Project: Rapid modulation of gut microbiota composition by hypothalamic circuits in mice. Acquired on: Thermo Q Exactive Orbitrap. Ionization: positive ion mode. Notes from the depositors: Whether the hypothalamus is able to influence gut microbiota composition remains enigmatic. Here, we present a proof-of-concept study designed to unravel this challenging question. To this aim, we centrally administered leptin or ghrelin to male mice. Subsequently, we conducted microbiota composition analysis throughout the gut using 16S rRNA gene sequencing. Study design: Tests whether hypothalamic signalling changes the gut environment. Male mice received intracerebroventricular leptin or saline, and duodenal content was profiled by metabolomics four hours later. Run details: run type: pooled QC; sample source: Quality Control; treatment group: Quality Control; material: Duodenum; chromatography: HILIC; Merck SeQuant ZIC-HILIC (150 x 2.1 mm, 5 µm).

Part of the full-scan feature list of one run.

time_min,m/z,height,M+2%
24.18,114.0985,6.0e4,-
24.18,139.0947,5.6e4,-
24.18,231.1701,4.9e4,-
24.18,152.0541,3.2e4,-
24.18,129.1047,3.0e4,-
24.18,142.0612,2.9e4,-
24.18,174.1125,2.7e4,-
24.18,188.9785,2.6e4,-
24.24,83.0408,8.0e4,-
24.29,124.0393,2.5e4,-
24.35,75.0634,2.8e4,-
24.35,180.0874,2.8e4,-
24.40,104.0706,1.0e6,-
24.40,118.0662,1.6e5,-
24.40,196.1081,2.3e4,-
24.45,144.9822,1.3e6,-
24.45,172.1525,3.9e4,-
24.45,663.5734,2.6e4,-
24.45,308.2945,2.2e4,-
24.51,123.0553,6.9e5,-
24.51,110.0599,8.4e4,-
24.51,90.0943,3.8e4,-
24.51,115.0502,2.3e4,-
24.56,74.0601,6.1e5,-
24.56,81.0423,9.8e4,-
24.56,156.0655,2.8e4,-
24.67,114.0629,1.4e5,-
24.67,113.1074,2.3e4,-
24.72,225.2073,1.2e5,-
24.72,110.0600,7.9e4,-
24.72,230.2114,3.3e4,-
24.72,307.2822,2.9e4,-
24.72,268.9804,2.6e4,-
24.72,193.9738,2.5e4,-
24.77,114.0999,2.9e4,-
24.77,424.3053,2.7e4,-
24.83,62.0603,3.5e5,-
24.83,67.0418,3.4e5,-
24.83,202.1802,3.2e4,-
24.83,168.0655,2.7e4,-
24.88,83.0400,1.5e5,-
24.93,83.0480,3.2e4,-
24.93,182.1540,2.4e4,-
24.93,195.0055,2.4e4,-
24.99,369.2630,2.4e4,-
25.15,123.0553,6.4e5,-
25.15,83.0692,2.6e4,-
25.20,76.0394,7.5e5,-
25.20,115.0696,7.4e5,-
25.20,209.9460,1.4e5,-
25.20,201.9910,8.0e4,-
25.20,335.8797,2.5e4,-
25.20,216.0066,2.3e4,-
25.20,198.0043,2.2e4,-
25.26,110.0600,6.8e4,-
25.26,476.3060,2.4e4,-
25.31,480.3678,2.2e4,-
25.36,61.0844,2.4e4,-
25.36,150.0914,2.3e4,-
25.42,230.1863,2.6e4,-
25.47,123.0553,6.3e5,-
25.47,210.1237,2.5e4,-
25.52,182.9852,1.2e6,-
25.52,72.0809,3.6e5,-
25.52,61.0399,2.7e5,-
25.52,208.1332,2.6e4,-
25.52,438.3210,2.6e4,-
25.52,171.9930,2.5e4,-
25.52,222.9543,2.5e4,-
25.52,200.1394,2.4e4,-
25.58,226.9361,4.2e4,-
25.58,267.9625,3.7e4,-
25.63,67.0418,3.7e5,-
25.63,180.0219,2.6e4,-
25.63,180.0877,2.3e4,-
25.68,224.0116,1.6e5,-
25.68,106.0457,1.2e5,-
25.68,138.9953,8.5e4,-
25.68,301.8848,3.5e4,-
25.68,214.1186,3.0e4,-
25.68,152.0541,2.7e4,-
25.68,348.2894,2.4e4,-
25.74,81.0423,1.2e5,-
25.74,90.0885,3.8e4,-
25.74,202.1802,2.7e4,-
25.79,136.0618,7.0e5,-
25.79,293.8957,6.1e4,-
25.79,155.9739,2.8e4,-
25.79,159.1129,2.6e4,-
25.79,353.2684,2.6e4,-
25.79,169.1336,2.5e4,-
25.84,76.0394,7.5e5,-
25.84,110.0600,8.5e4,-
25.84,82.0527,5.6e4,-
25.84,156.0656,3.1e4,-
25.84,274.8659,3.1e4,-
25.84,114.0734,2.7e4,-
25.84,224.8921,2.5e4,-
25.90,85.0761,3.2e4,-
25.90,131.1204,2.6e4,-
